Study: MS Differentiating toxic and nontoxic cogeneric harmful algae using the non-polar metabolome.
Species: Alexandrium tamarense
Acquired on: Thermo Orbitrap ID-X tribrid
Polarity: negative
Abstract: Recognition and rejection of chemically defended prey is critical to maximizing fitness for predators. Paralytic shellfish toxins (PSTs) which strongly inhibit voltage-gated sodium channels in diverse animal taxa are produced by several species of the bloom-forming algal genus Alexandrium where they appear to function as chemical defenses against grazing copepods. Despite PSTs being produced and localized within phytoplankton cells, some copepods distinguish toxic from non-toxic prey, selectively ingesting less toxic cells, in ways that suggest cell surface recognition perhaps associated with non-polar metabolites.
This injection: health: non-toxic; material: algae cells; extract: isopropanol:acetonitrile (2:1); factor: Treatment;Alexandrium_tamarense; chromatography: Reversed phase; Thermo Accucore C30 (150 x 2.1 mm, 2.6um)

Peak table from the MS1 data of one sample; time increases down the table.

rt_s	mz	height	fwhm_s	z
706	962.829	1.4e5	6	-
706	1166.792	1.2e5	5	-
706	740.846	9.1e4	8	-
706	861.350	8.6e4	6	-
706	1234.778	8.2e4	4	2
706	759.368	7.8e4	6	-
706	1065.312	7.7e4	3	-
706	1404.748	7.4e4	6	-
706	691.381	7.4e4	6	-
706	658.889	7.2e4	6	-
706	808.834	8.1e4	9	-
706	604.871	8.1e4	10	-
708	397.889	7.3e4	7	-
709	866.804	7.3e4	4	-
710	594.854	1.1e5	4	-
710	730.829	1.0e5	3	-
710	798.817	8.9e4	3	-
710	934.792	8.2e4	4	-
710	662.841	7.9e4	4	-
710	526.868	1.0e5	4	-
710	390.892	9.9e4	5	-
711	458.880	9.2e4	4	-
711	322.904	9.1e4	5	-
711	254.917	8.3e4	7	-
712	159.975	8.5e4	9	-
714	765.483	1.0e5	7	1
714	844.595	1.6e5	7	1
716	606.365	8.3e4	5	1
718	975.533	1.2e5	8	-
718	813.480	8.8e4	5	-
